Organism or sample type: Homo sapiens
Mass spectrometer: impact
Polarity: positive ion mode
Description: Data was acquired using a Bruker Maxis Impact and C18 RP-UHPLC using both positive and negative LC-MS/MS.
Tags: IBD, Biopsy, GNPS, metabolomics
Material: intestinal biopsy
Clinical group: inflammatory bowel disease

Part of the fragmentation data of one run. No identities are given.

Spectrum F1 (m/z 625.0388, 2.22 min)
331.9524 | 13
393.9702 | 25
413.9761 | 15
415.9727 | 16
455.9865 | 23
475.9920 | 24
477.9892 | 45
540.0051 | 109
541.0081 | 16
558.0154 | 42
622.0283 | 999
623.0311 | 175

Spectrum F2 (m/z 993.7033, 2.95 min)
129.1024 | 999
213.0865 | 76
217.0828 | 74
226.1197 | 303
240.1351 | 83
244.1294 | 298
258.1053 | 68
313.1853 | 111
344.1284 | 69
355.1603 | 142
373.1690 | 134
619.3031 | 126
748.3482 | 72
830.9033 | 76
831.4033 | 137
935.9682 | 76
936.4764 | 99
936.9764 | 67
972.2957 | 77
972.6923 | 74
990.2925 | 71
993.7040 | 928

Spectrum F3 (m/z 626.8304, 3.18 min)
129.1015 | 27
136.0760 | 79
237.1223 | 310
238.1220 | 44
265.1138 | 48
304.1492 | 30
334.1378 | 51
353.1578 | 29
393.9707 | 26
395.9684 | 35
414.9758 | 30
477.9883 | 40
478.9884 | 37
485.2862 | 29
540.0089 | 26
541.0077 | 76
542.0082 | 113
560.0175 | 53
622.0308 | 37
623.0314 | 426
624.0327 | 999
625.0397 | 96

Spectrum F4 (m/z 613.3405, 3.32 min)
72.0837 | 35
110.0710 | 76
120.0804 | 65
129.1015 | 69
235.1194 | 53
237.1251 | 111
238.1269 | 39
474.9119 | 35
613.3376 | 999

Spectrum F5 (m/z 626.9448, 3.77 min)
84.0809 | 33
86.0957 | 20
120.0810 | 45
129.1015 | 59
201.1178 | 23
269.9302 | 21
417.9741 | 27
457.9921 | 27
477.9906 | 33
540.0020 | 53
541.0090 | 46
542.0032 | 61
559.0132 | 20
560.0201 | 47
623.0304 | 218
624.0331 | 999
625.0334 | 121

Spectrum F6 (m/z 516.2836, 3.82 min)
129.1008 | 55
513.2768 | 70
513.7758 | 59
514.2750 | 80
516.2822 | 999

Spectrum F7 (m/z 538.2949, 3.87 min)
133.0853 | 31
144.0754 | 30
535.2880 | 66
535.7896 | 58
536.2946 | 40
538.2948 | 999

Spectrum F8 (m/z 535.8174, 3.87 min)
89.0602 | 999

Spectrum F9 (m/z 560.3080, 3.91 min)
89.0585 | 32
144.0780 | 29
177.1145 | 26
557.3021 | 62
557.8065 | 30
560.3090 | 999

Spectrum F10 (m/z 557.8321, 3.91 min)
110.0736 | 679
129.1022 | 647
133.0869 | 855
177.1089 | 999

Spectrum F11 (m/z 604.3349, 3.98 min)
120.0814 | 28
133.0866 | 36
144.0759 | 29
177.1112 | 26
601.3290 | 83
601.8275 | 33
604.3351 | 999

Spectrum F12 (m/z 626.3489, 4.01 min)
129.1009 | 11
331.9548 | 12
353.9556 | 10
393.9668 | 21
394.9731 | 14
413.9781 | 16
415.9714 | 14
416.9680 | 15
456.9943 | 11
475.9963 | 16
476.9988 | 17
477.9903 | 18
478.9880 | 31
540.0013 | 25
541.0078 | 122
542.0090 | 24
558.0157 | 11
559.0165 | 41
622.0268 | 53
623.0309 | 999
624.0325 | 286
626.3475 | 199

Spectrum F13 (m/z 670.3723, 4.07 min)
84.0807 | 31
110.0722 | 35
120.0803 | 32
129.1019 | 55
144.0770 | 90
166.0880 | 60
622.0337 | 61
667.3642 | 85
667.9078 | 32
670.3743 | 999

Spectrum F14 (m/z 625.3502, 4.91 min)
89.0603 | 12
133.0853 | 23
144.0763 | 17
166.0891 | 13
177.1125 | 18
289.9424 | 11
331.9531 | 18
393.9692 | 29
413.9752 | 25
415.9724 | 22
455.9870 | 29
475.9930 | 30
477.9875 | 50
540.0053 | 125
541.0074 | 23
558.0169 | 42
622.0281 | 999
623.0314 | 260

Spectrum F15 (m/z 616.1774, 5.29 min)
269.9366 | 20
287.9536 | 16
331.9541 | 36
349.9643 | 15
351.9616 | 31
393.9688 | 70
411.9777 | 16
413.9734 | 19
415.9688 | 37
455.9787 | 40
475.9907 | 50
477.9900 | 70
498.1515 | 17
540.0055 | 144
555.1752 | 34
557.1630 | 350
558.0165 | 75
558.1656 | 130
559.1656 | 44
614.1840 | 61
616.1757 | 999

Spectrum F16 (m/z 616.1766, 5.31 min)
269.9367 | 23
287.9394 | 21
331.9582 | 40
373.9607 | 17
393.9715 | 56
413.9704 | 35
415.9727 | 23
455.9858 | 51
475.9940 | 71
477.9880 | 104
498.1436 | 17
540.0064 | 230
555.1696 | 25
557.1638 | 380
558.0125 | 91
558.1674 | 156
559.1682 | 31
614.1770 | 50
616.1754 | 999

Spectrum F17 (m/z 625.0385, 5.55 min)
331.9529 | 11
393.9709 | 21
413.9772 | 17
415.9727 | 15
455.9861 | 22
475.9941 | 22
477.9880 | 44
540.0044 | 110
541.0073 | 14
558.0160 | 41
622.0278 | 999
623.0307 | 182

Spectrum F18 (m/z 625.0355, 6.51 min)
331.9544 | 13
351.9596 | 11
393.9709 | 25
413.9778 | 17
415.9728 | 18
455.9865 | 25
475.9929 | 26
477.9894 | 45
540.0052 | 119
541.0089 | 15
558.0170 | 39
622.0281 | 999
623.0315 | 171

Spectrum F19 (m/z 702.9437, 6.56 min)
89.0607 | 523
121.0651 | 446
133.0855 | 999
144.0775 | 926
155.1032 | 223
166.0900 | 253
177.1124 | 836
184.0736 | 213
210.1199 | 210
221.1364 | 240
247.2080 | 661
291.2335 | 608
495.2553 | 213

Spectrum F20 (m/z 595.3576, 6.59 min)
121.0663 | 56
133.0868 | 68
144.0751 | 39
166.0881 | 41
247.2033 | 29
592.3431 | 81
592.8534 | 70
593.3624 | 46
595.3575 | 999

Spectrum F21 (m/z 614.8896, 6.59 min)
133.0863 | 769
144.0774 | 689
177.1115 | 427
188.1011 | 389
247.2066 | 431
291.2315 | 399
517.1712 | 999

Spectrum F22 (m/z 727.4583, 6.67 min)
339.2893 | 27
727.4576 | 999

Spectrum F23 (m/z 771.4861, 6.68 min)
133.0889 | 37
184.0734 | 110
771.4858 | 999

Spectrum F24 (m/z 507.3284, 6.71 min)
367.3200 | 109
368.3266 | 50
507.3280 | 999

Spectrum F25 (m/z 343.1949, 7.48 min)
105.0013 | 16
123.0136 | 16
165.0209 | 29
183.0335 | 37
184.0434 | 15
201.0429 | 21
211.0653 | 26
229.0763 | 28
263.0940 | 22
267.0964 | 17
325.1887 | 20
343.1939 | 999

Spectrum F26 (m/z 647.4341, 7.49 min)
343.1943 | 999
344.1978 | 189
345.2025 | 21
347.1912 | 10
361.2047 | 261
362.2083 | 60

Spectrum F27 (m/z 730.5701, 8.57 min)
184.0737 | 999
185.0776 | 37
294.3133 | 36
307.3034 | 74
339.2872 | 382
340.2944 | 141
392.2932 | 54
393.2947 | 29
589.5504 | 31
591.5716 | 96
592.5778 | 52

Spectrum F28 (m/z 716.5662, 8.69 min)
124.9972 | 32
184.0734 | 999
252.2702 | 120
264.2680 | 682
265.2711 | 189
272.2561 | 32
282.2820 | 49
283.2749 | 44
506.4909 | 91
507.5084 | 31
518.4950 | 182
519.4977 | 112
520.5075 | 40
536.5032 | 159
537.5032 | 97
698.5558 | 74

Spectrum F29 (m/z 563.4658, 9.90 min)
184.8893 | 40
209.1164 | 197
236.2372 | 255
237.1112 | 127
252.2708 | 146
254.2489 | 50
264.2692 | 999
265.2727 | 114
282.2813 | 177
310.3088 | 46
311.3129 | 48
548.5430 | 67
560.5193 | 254

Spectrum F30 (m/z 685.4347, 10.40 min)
190.9038 | 18
685.4352 | 999
